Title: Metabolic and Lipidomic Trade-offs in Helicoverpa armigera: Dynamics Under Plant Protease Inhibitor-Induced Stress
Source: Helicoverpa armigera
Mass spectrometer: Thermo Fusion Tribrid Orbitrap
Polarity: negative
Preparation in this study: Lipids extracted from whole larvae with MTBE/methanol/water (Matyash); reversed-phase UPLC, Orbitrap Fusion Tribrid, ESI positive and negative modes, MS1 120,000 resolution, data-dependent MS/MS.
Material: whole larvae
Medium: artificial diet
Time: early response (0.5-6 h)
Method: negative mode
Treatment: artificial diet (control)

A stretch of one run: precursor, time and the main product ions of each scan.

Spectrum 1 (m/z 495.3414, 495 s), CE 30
[mz[96.9599] = 72; mz[98.9557] = 57; mz[134.1465] = 8; mz[177.2177] = 10; mz[348.8230] = 8; mz[466.7013] = 9; mz[495.3447] = 1000]

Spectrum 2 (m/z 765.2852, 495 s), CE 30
[mz[112.9848] = 38; mz[166.9216] = 28; mz[267.2902] = 30; mz[338.8935] = 33; mz[406.1271] = 30; mz[489.1731] = 26; mz[493.3357] = 1000; mz[561.3228] = 166]

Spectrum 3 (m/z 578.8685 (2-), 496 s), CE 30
[mz[102.9566] = 535; mz[112.9853] = 237; mz[170.9440] = 287; mz[173.4887] = 283; mz[180.9730] = 67; mz[237.4186] = 50; mz[238.9316] = 1000; mz[248.9600] = 146; mz[306.9193] = 259; mz[316.9491] = 47; mz[321.3437] = 46; mz[433.1287] = 44; mz[493.3351] = 208; mz[1028.7773] = 49]

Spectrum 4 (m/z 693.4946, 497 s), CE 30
[mz[148.0283] = 758; mz[180.9453] = 813; mz[242.9964] = 807; mz[349.1027] = 873; mz[383.1976] = 864; mz[576.1633] = 1000; mz[684.2990] = 876]

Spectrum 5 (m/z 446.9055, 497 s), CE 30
[mz[146.9609] = 52; mz[174.9559] = 1000; mz[178.1047] = 24; mz[242.9437] = 60; mz[314.6682] = 24]

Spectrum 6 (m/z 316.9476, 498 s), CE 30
[mz[112.9854] = 1000; mz[173.4847] = 18]

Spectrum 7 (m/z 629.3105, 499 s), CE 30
[mz[113.8750] = 15; mz[128.1540] = 16; mz[249.0314] = 16; mz[358.9262] = 18; mz[493.3356] = 1000; mz[561.3227] = 72]

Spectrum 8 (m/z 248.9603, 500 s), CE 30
[mz[78.6315] = 20; mz[82.5239] = 20; mz[84.9901] = 30; mz[95.6921] = 20; mz[99.6833] = 20; mz[105.1823] = 22; mz[112.9854] = 1000; mz[120.3227] = 22; mz[125.7492] = 23; mz[173.4861] = 77; mz[212.4168] = 25]

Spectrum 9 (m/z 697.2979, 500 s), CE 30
[mz[127.8523] = 23; mz[134.1294] = 28; mz[189.0281] = 27; mz[244.0484] = 25; mz[393.9893] = 30; mz[426.2834] = 23; mz[462.9024] = 29; mz[493.2946] = 35; mz[493.3357] = 1000; mz[537.6086] = 26; mz[558.7838] = 24; mz[561.3229] = 44; mz[581.2125] = 23; mz[607.4156] = 27]

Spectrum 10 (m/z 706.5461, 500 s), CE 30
[mz[107.0939] = 73; mz[113.1512] = 73; mz[127.0507] = 261; mz[145.0616] = 262; mz[166.0233] = 70; mz[232.9565] = 74; mz[281.2487] = 166; mz[423.2855] = 163; mz[425.3036] = 79; mz[537.7250] = 85; mz[706.5446] = 1000]

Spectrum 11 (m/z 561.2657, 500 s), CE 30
[mz[95.1082] = 12; mz[96.9596] = 34; mz[180.2227] = 12; mz[193.2315] = 11; mz[234.0190] = 11; mz[311.0861] = 12; mz[311.2955] = 175; mz[408.4291] = 14; mz[444.3208] = 13; mz[481.3084] = 27; mz[493.3354] = 1000; mz[493.3789] = 13; mz[528.0375] = 11; mz[561.2662] = 117]

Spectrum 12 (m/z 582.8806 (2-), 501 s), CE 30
[mz[126.6674] = 48; mz[146.1350] = 47; mz[173.4823] = 153; mz[173.4920] = 214; mz[174.9560] = 519; mz[182.4096] = 45; mz[242.9433] = 1000; mz[254.5623] = 51; mz[268.1822] = 49; mz[310.9310] = 195; mz[335.3634] = 45; mz[356.8627] = 45; mz[460.8833] = 48; mz[981.2536] = 54]

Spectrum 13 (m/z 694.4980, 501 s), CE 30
[mz[104.0053] = 801; mz[145.1575] = 960; mz[166.0167] = 1000; mz[180.0055] = 960; mz[256.1871] = 895; mz[262.0036] = 770; mz[281.9561] = 877; mz[286.7586] = 926; mz[349.3759] = 906; mz[367.9680] = 885]

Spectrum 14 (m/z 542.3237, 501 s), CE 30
[mz[148.8177] = 140; mz[148.8290] = 254; mz[148.8477] = 150; mz[325.3120] = 143; mz[326.3155] = 304; mz[414.7428] = 75; mz[441.6877] = 65; mz[517.1987] = 66; mz[542.3230] = 1000]

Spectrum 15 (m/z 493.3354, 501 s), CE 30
[mz[96.9599] = 113; mz[493.3354] = 1000]

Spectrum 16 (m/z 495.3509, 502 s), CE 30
[mz[96.9600] = 47; mz[98.9556] = 40; mz[158.8970] = 12; mz[495.3474] = 1000]

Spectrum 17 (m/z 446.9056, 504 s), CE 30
[mz[77.9162] = 23; mz[113.1175] = 27; mz[138.1766] = 27; mz[158.2028] = 27; mz[174.9559] = 1000; mz[213.1133] = 27; mz[242.9437] = 94; mz[247.9420] = 29; mz[356.2039] = 30; mz[408.2977] = 25; mz[439.9901] = 26; mz[442.7574] = 29]

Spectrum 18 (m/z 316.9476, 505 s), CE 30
[mz[112.9853] = 1000; mz[173.4909] = 18]

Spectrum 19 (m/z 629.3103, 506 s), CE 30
[mz[83.9807] = 21; mz[135.1470] = 20; mz[211.1320] = 23; mz[260.9627] = 22; mz[286.2939] = 27; mz[291.9985] = 22; mz[493.3355] = 1000; mz[499.8967] = 23; mz[561.3225] = 63]

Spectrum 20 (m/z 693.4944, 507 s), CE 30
[mz[101.1335] = 826; mz[182.0138] = 1000; mz[233.1169] = 942; mz[275.2543] = 870; mz[375.4463] = 916; mz[502.5433] = 961; mz[650.1122] = 945]

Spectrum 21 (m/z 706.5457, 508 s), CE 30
[mz[127.0509] = 341; mz[141.0364] = 97; mz[145.0613] = 127; mz[209.9360] = 99; mz[231.2428] = 114; mz[279.2317] = 116; mz[281.2466] = 112; mz[282.2504] = 134; mz[294.8009] = 105; mz[423.2874] = 128; mz[424.2903] = 298; mz[426.3064] = 150; mz[475.4333] = 120; mz[706.5444] = 1000]

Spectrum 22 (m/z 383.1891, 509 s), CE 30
[mz[84.9384] = 221; mz[99.9251] = 88; mz[100.9334] = 315; mz[116.9283] = 1000; mz[178.1511] = 23; mz[253.2533] = 32; mz[321.1890] = 145; mz[337.1840] = 27; mz[339.1992] = 269; mz[341.7194] = 20; mz[344.7227] = 21; mz[365.1780] = 71; mz[380.4706] = 20; mz[383.1893] = 942]

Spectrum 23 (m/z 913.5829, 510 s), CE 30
[mz[91.0774] = 20; mz[112.9852] = 38; mz[121.9321] = 24; mz[171.0683] = 25; mz[211.8421] = 34; mz[231.1746] = 38; mz[257.1546] = 180; mz[277.1801] = 39; mz[356.4185] = 24; mz[379.4378] = 24; mz[421.7473] = 23; mz[605.3860] = 126; mz[913.5828] = 1000]

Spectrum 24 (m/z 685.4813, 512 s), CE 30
[mz[77.0600] = 691; mz[116.8956] = 672; mz[180.9405] = 668; mz[198.1398] = 685; mz[255.2325] = 1000; mz[296.2444] = 828; mz[324.1064] = 678; mz[404.7637] = 824; mz[511.0298] = 660]

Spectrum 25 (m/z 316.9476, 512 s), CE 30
[mz[112.9853] = 1000; mz[173.4893] = 26]

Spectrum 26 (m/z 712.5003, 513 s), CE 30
[mz[78.9853] = 714; mz[112.9851] = 732; mz[168.1542] = 858; mz[189.0538] = 877; mz[210.0242] = 833; mz[276.8690] = 771; mz[278.1544] = 855; mz[489.4190] = 1000; mz[613.3543] = 805]

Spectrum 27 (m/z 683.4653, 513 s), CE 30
[mz[77.0055] = 468; mz[127.0511] = 574; mz[317.1365] = 496; mz[339.6968] = 492; mz[407.0288] = 575; mz[479.3199] = 1000; mz[626.6263] = 566]

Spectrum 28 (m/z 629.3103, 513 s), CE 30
[mz[127.0067] = 32; mz[283.0612] = 34; mz[311.2226] = 76; mz[330.6765] = 32; mz[367.1926] = 35; mz[405.7622] = 30; mz[430.5263] = 34; mz[469.6747] = 31; mz[479.5260] = 31; mz[488.8179] = 31; mz[493.2942] = 51; mz[493.3355] = 1000; mz[561.3263] = 41; mz[572.4619] = 37]

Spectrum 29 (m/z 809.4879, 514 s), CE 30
[mz[100.9335] = 997; mz[148.8100] = 284; mz[148.8168] = 395; mz[148.8237] = 435; mz[148.8309] = 1000; mz[148.8389] = 366; mz[148.8461] = 514; mz[148.8529] = 266; mz[148.8599] = 205; mz[158.9752] = 229; mz[338.6859] = 219; mz[378.2677] = 200; mz[515.4430] = 236; mz[763.1634] = 205]

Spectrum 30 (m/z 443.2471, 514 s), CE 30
[mz[102.9566] = 232; mz[112.9855] = 58; mz[170.9440] = 21; mz[238.9317] = 16; mz[359.1534] = 1000; mz[399.0559] = 11; mz[427.2158] = 458]

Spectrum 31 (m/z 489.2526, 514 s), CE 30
[mz[359.1534] = 1000; mz[427.2159] = 557; mz[443.2483] = 63]

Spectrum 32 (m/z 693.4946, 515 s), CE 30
[mz[91.8895] = 763; mz[95.9924] = 782; mz[121.9682] = 761; mz[156.0934] = 875; mz[165.9372] = 854; mz[174.9933] = 896; mz[288.7229] = 866; mz[397.7562] = 1000; mz[463.3375] = 890]

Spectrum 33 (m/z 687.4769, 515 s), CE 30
[mz[75.0669] = 285; mz[106.1438] = 274; mz[255.2323] = 693; mz[293.0769] = 317; mz[294.9566] = 286; mz[297.2971] = 278; mz[307.0718] = 264; mz[369.6915] = 307; mz[493.3348] = 1000; mz[551.2960] = 394]

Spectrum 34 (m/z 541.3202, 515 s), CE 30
[mz[75.9924] = 66; mz[80.9595] = 66; mz[158.8777] = 65; mz[254.8304] = 65; mz[325.3114] = 348; mz[346.8987] = 71; mz[375.1720] = 67; mz[541.3201] = 1000]

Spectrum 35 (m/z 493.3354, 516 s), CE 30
[mz[96.9599] = 116; mz[493.3355] = 1000]

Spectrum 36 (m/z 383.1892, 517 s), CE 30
[mz[77.9679] = 33; mz[84.9385] = 232; mz[99.9253] = 120; mz[100.9334] = 263; mz[101.9146] = 46; mz[116.9283] = 1000; mz[159.0445] = 31; mz[321.1886] = 88; mz[337.1836] = 68; mz[339.1999] = 249; mz[383.1895] = 856]

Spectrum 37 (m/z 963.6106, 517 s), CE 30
[mz[205.1597] = 107; mz[277.1806] = 472; mz[278.1838] = 330; mz[389.2338] = 209; mz[390.2351] = 312; mz[391.2398] = 117; mz[479.2656] = 164; mz[480.2673] = 220; mz[607.4014] = 201; mz[608.4031] = 547; mz[609.4057] = 484; mz[698.4356] = 251; mz[699.4402] = 415; mz[917.6055] = 1000]

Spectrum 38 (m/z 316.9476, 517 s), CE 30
[mz[112.9853] = 1000; mz[173.4842] = 24; mz[173.4933] = 10]

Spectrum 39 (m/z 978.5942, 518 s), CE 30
[mz[112.9852] = 1000; mz[176.9345] = 455; mz[333.6753] = 505; mz[405.8708] = 579; mz[466.5590] = 548; mz[502.5052] = 464; mz[706.5446] = 881]

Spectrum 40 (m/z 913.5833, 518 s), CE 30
[mz[97.0790] = 77; mz[112.9850] = 87; mz[143.1842] = 69; mz[204.0214] = 72; mz[232.0997] = 70; mz[255.2835] = 72; mz[257.1548] = 152; mz[350.0747] = 78; mz[440.7417] = 83; mz[605.3841] = 192; mz[913.5833] = 1000]

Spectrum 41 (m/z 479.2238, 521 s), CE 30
[mz[96.9598] = 860; mz[110.1272] = 830; mz[112.9174] = 861; mz[146.9761] = 956; mz[267.3214] = 888; mz[312.1559] = 1000; mz[343.3731] = 967]

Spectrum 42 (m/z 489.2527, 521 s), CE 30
[mz[359.1534] = 1000; mz[427.2159] = 625; mz[443.2477] = 75]

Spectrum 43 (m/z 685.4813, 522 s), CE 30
[mz[117.9963] = 1000; mz[191.2466] = 837; mz[307.9981] = 850; mz[458.2029] = 867; mz[476.0940] = 933]

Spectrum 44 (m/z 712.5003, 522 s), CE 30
[mz[109.9297] = 840; mz[125.8561] = 809; mz[168.1384] = 863; mz[240.1721] = 862; mz[362.8208] = 964; mz[513.2396] = 941; mz[515.4129] = 1000]

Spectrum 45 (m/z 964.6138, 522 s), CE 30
[mz[76.9721] = 368; mz[89.0591] = 381; mz[156.1498] = 429; mz[274.1736] = 494; mz[278.1837] = 565; mz[369.3460] = 628; mz[386.8926] = 444; mz[390.2374] = 581; mz[918.6074] = 1000]

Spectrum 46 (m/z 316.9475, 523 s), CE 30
[mz[112.9853] = 1000]

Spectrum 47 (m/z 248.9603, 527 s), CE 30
[mz[81.4634] = 23; mz[84.1734] = 29; mz[90.1914] = 22; mz[112.9854] = 1000; mz[118.2963] = 21; mz[118.5320] = 23; mz[173.4882] = 90; mz[194.1094] = 24; mz[244.6762] = 21]

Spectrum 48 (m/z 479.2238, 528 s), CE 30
[mz[96.9602] = 819; mz[139.0073] = 1000]

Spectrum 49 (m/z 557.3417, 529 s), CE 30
[mz[79.9568] = 15; mz[81.9526] = 14; mz[339.3266] = 224; mz[340.3301] = 84; mz[341.3332] = 123; mz[349.2430] = 8; mz[477.3889] = 11; mz[515.1593] = 8; mz[557.3383] = 1000]

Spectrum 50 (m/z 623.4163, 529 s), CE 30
[mz[299.2835] = 50; mz[309.8177] = 49; mz[339.3267] = 156; mz[350.8440] = 56; mz[412.4801] = 56; mz[484.5477] = 44; mz[488.1356] = 48; mz[544.9023] = 44; mz[555.3365] = 1000]

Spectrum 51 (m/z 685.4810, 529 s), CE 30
[mz[127.0509] = 818; mz[127.9657] = 857; mz[192.2015] = 776; mz[227.8724] = 820; mz[238.9246] = 834; mz[255.2328] = 772; mz[279.2331] = 941; mz[297.6873] = 1000; mz[312.3285] = 871; mz[350.0794] = 883; mz[376.4128] = 847; mz[404.2633] = 887; mz[405.2679] = 822; mz[545.0048] = 836]

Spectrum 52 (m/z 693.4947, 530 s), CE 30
[mz[75.0129] = 312; mz[100.0224] = 305; mz[114.0844] = 308; mz[265.2798] = 340; mz[279.2337] = 1000; mz[633.4861] = 544]

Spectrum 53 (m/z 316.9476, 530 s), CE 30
[mz[112.9853] = 1000; mz[173.4833] = 24; mz[173.4928] = 19]

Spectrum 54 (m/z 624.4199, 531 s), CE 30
[mz[139.4246] = 123; mz[173.4867] = 1000; mz[298.5891] = 121; mz[315.7155] = 138; mz[556.3395] = 493]

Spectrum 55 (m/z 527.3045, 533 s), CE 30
[mz[102.9565] = 117; mz[135.0045] = 50; mz[179.8658] = 49; mz[186.9268] = 60; mz[254.9164] = 106; mz[311.2956] = 455; mz[323.1329] = 54; mz[409.3121] = 72; mz[527.3046] = 1000]

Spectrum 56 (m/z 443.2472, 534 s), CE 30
[mz[102.9566] = 547; mz[112.9854] = 156; mz[117.8780] = 21; mz[124.0903] = 21; mz[127.9792] = 23; mz[146.9249] = 23; mz[155.8829] = 23; mz[157.1998] = 22; mz[170.9439] = 56; mz[238.9310] = 41; mz[322.9001] = 25; mz[359.1534] = 1000; mz[425.7091] = 22; mz[427.2158] = 468]

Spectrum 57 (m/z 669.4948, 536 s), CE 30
[mz[99.0008] = 648; mz[167.9062] = 751; mz[168.8935] = 1000; mz[177.1709] = 673; mz[183.1569] = 779; mz[201.9915] = 750; mz[221.0239] = 717; mz[236.0228] = 682; mz[291.0745] = 708; mz[298.0888] = 675; mz[302.1858] = 741; mz[464.3391] = 690; mz[544.9365] = 690]

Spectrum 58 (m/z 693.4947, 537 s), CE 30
[mz[79.8705] = 504; mz[310.3420] = 561; mz[311.2223] = 854; mz[335.0431] = 575; mz[370.8350] = 612; mz[494.3581] = 578; mz[580.5284] = 535; mz[633.4907] = 1000]

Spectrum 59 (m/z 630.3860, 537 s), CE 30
[mz[148.8135] = 55; mz[148.8194] = 70; mz[148.8249] = 68; mz[148.8308] = 202; mz[148.8376] = 80; mz[148.8431] = 89; mz[148.8488] = 73; mz[223.9194] = 43; mz[265.8516] = 46; mz[304.1609] = 43; mz[312.2271] = 52; mz[431.3527] = 259; mz[432.3561] = 1000; mz[494.3377] = 151]

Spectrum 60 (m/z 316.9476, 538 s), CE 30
[mz[112.9854] = 1000; mz[173.4844] = 45; mz[173.4935] = 16]

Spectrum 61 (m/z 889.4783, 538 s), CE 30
[mz[95.0286] = 20; mz[112.9850] = 26; mz[127.0509] = 44; mz[145.0618] = 43; mz[221.1347] = 20; mz[279.2326] = 60; mz[348.3872] = 21; mz[405.2743] = 34; mz[445.2676] = 40; mz[513.2584] = 23; mz[667.5047] = 41; mz[685.5163] = 1000; mz[685.5856] = 28]

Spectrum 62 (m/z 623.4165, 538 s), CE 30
[mz[91.9349] = 86; mz[99.9195] = 88; mz[111.1261] = 82; mz[112.9852] = 103; mz[127.8905] = 83; mz[242.0168] = 118; mz[245.0363] = 75; mz[315.0723] = 90; mz[339.3278] = 146; mz[382.8713] = 103; mz[476.1943] = 92; mz[524.0900] = 99; mz[555.3366] = 1000]

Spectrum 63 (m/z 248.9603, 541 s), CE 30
[mz[112.9854] = 1000; mz[127.9317] = 20; mz[148.1790] = 23]

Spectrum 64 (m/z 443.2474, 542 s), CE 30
[mz[102.9567] = 1000; mz[112.9856] = 216; mz[138.9954] = 33; mz[170.9439] = 114; mz[238.9312] = 81; mz[318.1337] = 35; mz[351.7089] = 34; mz[359.1535] = 743; mz[390.2195] = 40; mz[427.2165] = 390]

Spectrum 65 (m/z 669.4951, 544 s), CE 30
[mz[170.9304] = 750; mz[178.0135] = 866; mz[235.8800] = 1000; mz[281.1539] = 744; mz[585.7440] = 927]

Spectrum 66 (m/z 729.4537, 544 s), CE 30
[mz[112.9856] = 866; mz[148.8140] = 239; mz[148.8197] = 304; mz[148.8255] = 327; mz[148.8314] = 873; mz[148.8438] = 326; mz[148.8497] = 277; mz[233.1158] = 1000; mz[281.2483] = 594; mz[311.2221] = 812; mz[333.2043] = 370; mz[431.3522] = 311; mz[593.4761] = 467; mz[615.4605] = 413]

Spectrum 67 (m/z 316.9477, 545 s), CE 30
[mz[112.9854] = 1000]

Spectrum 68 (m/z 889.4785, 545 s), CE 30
[mz[112.9852] = 33; mz[127.0509] = 51; mz[186.8078] = 28; mz[189.1275] = 33; mz[322.2742] = 38; mz[445.2694] = 40; mz[667.5007] = 37; mz[685.5164] = 1000; mz[757.4247] = 31; mz[862.9062] = 35]

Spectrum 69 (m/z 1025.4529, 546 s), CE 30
[mz[112.9852] = 413; mz[148.8137] = 249; mz[148.8218] = 323; mz[148.8298] = 691; mz[148.8389] = 460; mz[148.8472] = 341; mz[148.8549] = 218; mz[295.2486] = 148; mz[309.9519] = 147; mz[445.2667] = 159; mz[597.5457] = 169; mz[685.5168] = 1000; mz[896.0095] = 149; mz[902.5704] = 147]

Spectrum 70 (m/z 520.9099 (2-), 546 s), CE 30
[mz[83.5426] = 11; mz[112.9854] = 1000; mz[173.4906] = 58; mz[180.9728] = 371; mz[219.4818] = 10; mz[248.9603] = 576; mz[312.9915] = 10; mz[316.9472] = 51; mz[794.3610] = 11]

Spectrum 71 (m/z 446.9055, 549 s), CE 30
[mz[141.9672] = 32; mz[146.9610] = 41; mz[174.9558] = 1000; mz[241.0194] = 30; mz[242.9432] = 114; mz[436.3609] = 36]

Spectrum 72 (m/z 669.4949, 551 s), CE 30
[mz[83.0594] = 944; mz[95.8693] = 918; mz[132.0864] = 884; mz[173.1349] = 1000; mz[279.7762] = 976; mz[299.7899] = 924; mz[313.9767] = 891]

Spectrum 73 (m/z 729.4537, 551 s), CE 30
[mz[112.9854] = 711; mz[140.8534] = 155; mz[233.1159] = 445; mz[281.2483] = 644; mz[311.2226] = 927; mz[333.2053] = 152; mz[349.2357] = 251; mz[406.7587] = 184; mz[406.8164] = 172; mz[551.8786] = 147; mz[584.2605] = 160; mz[593.4765] = 279; mz[615.4590] = 279; mz[661.5145] = 1000]

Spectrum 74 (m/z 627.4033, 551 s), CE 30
[mz[84.1199] = 254; mz[89.9124] = 222; mz[113.9761] = 190; mz[148.8350] = 1000; mz[148.8522] = 466; mz[482.1639] = 237; mz[599.9910] = 227]

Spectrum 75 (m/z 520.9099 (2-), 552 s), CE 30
[mz[100.8800] = 10; mz[103.3482] = 11; mz[104.8388] = 11; mz[112.9854] = 1000; mz[135.4991] = 11; mz[173.4865] = 61; mz[173.4953] = 18; mz[179.6322] = 12; mz[180.9729] = 398; mz[203.3845] = 10; mz[220.4218] = 10; mz[248.9604] = 621; mz[316.9473] = 69; mz[345.8383] = 12]

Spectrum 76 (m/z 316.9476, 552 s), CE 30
[mz[112.9854] = 1000; mz[173.4840] = 14; mz[173.4929] = 12]

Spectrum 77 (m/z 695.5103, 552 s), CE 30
[mz[75.0241] = 830; mz[90.0833] = 920; mz[132.9841] = 1000; mz[136.8352] = 991; mz[256.8272] = 965; mz[279.1365] = 912]

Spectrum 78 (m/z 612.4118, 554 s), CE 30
[mz[99.3812] = 134; mz[109.5132] = 131; mz[126.7991] = 122; mz[137.4366] = 123; mz[143.1732] = 138; mz[153.3565] = 144; mz[173.4866] = 1000; mz[236.6536] = 146; mz[276.6821] = 136; mz[302.6183] = 163; mz[353.9392] = 141; mz[482.7671] = 137]

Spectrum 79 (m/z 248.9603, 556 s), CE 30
[mz[87.0314] = 23; mz[91.1970] = 21; mz[91.8909] = 21; mz[101.5794] = 22; mz[112.9854] = 1000; mz[173.4850] = 115; mz[173.4944] = 42; mz[186.5181] = 21; mz[188.6232] = 21; mz[190.4054] = 22]

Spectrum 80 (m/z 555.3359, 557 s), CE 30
[mz[79.9569] = 22; mz[80.9648] = 9; mz[109.9089] = 8; mz[146.9827] = 9; mz[212.8040] = 9; mz[278.8779] = 9; mz[336.3506] = 8; mz[339.3266] = 407; mz[339.3504] = 16; mz[350.8430] = 16; mz[368.9316] = 8; mz[444.8645] = 8; mz[539.3578] = 8; mz[555.3358] = 1000]

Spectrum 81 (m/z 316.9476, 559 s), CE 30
[mz[112.9853] = 1000; mz[173.4844] = 20]

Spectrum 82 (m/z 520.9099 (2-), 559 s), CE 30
[mz[112.9854] = 1000; mz[170.7563] = 12; mz[173.4815] = 26; mz[173.4909] = 93; mz[174.5406] = 12; mz[180.9728] = 408; mz[248.9604] = 558; mz[249.0231] = 12; mz[304.0381] = 12; mz[316.9478] = 62; mz[376.3972] = 12; mz[468.0472] = 12; mz[875.4258] = 12; mz[1031.6311] = 12]

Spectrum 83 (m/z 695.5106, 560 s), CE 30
[mz[214.0375] = 484; mz[219.8694] = 470; mz[281.2477] = 1000; mz[311.2210] = 646; mz[327.6716] = 438; mz[471.5767] = 471; mz[627.5645] = 472; mz[643.0081] = 458; mz[665.7994] = 453]

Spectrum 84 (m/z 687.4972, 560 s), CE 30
[mz[84.0084] = 689; mz[115.0050] = 689; mz[127.0506] = 845; mz[128.1276] = 609; mz[145.0615] = 1000; mz[216.0745] = 651; mz[238.1392] = 612; mz[280.2367] = 817; mz[297.7036] = 771; mz[305.0349] = 661; mz[596.6946] = 823]

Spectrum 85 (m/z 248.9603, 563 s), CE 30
[mz[112.9854] = 1000; mz[139.0577] = 19; mz[240.9834] = 20]

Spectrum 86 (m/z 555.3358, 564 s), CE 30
[mz[79.9570] = 28; mz[86.0526] = 13; mz[112.9852] = 14; mz[269.7899] = 12; mz[339.3267] = 402; mz[339.3500] = 18; mz[350.8432] = 25; mz[475.3763] = 14; mz[476.1303] = 13; mz[481.9068] = 12; mz[544.2635] = 14; mz[555.3360] = 1000]

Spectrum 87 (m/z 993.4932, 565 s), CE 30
[mz[152.9954] = 172; mz[183.0678] = 98; mz[241.0116] = 190; mz[262.9940] = 96; mz[279.2329] = 360; mz[281.2491] = 176; mz[299.9799] = 92; mz[406.7848] = 119; mz[406.8127] = 106; mz[415.2245] = 159; mz[575.7067] = 100; mz[685.8610] = 98; mz[742.8134] = 104; mz[857.5190] = 1000]

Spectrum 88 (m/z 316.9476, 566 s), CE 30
[mz[112.9853] = 1000]

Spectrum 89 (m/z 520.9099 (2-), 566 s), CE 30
[mz[78.8235] = 12; mz[112.9854] = 1000; mz[145.0968] = 14; mz[173.4841] = 87; mz[173.4933] = 33; mz[180.9728] = 382; mz[185.1412] = 14; mz[225.4932] = 11; mz[248.9604] = 596; mz[277.0849] = 11; mz[316.9480] = 69; mz[405.4437] = 13; mz[405.5864] = 13; mz[568.9337] = 15]

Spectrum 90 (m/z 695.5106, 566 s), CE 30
[mz[279.2334] = 267; mz[281.2481] = 1000; mz[286.9122] = 274; mz[311.2219] = 312; mz[362.1576] = 230; mz[406.6861] = 278; mz[537.5283] = 266]

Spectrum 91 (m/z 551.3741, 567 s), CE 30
[mz[97.9470] = 30; mz[148.8063] = 37; mz[148.8138] = 65; mz[148.8218] = 74; mz[148.8296] = 139; mz[148.8385] = 104; mz[148.8464] = 77; mz[148.8538] = 46; mz[148.8623] = 45; mz[150.9131] = 30; mz[241.0866] = 35; mz[285.0771] = 209; mz[405.8539] = 32; mz[551.3741] = 1000]
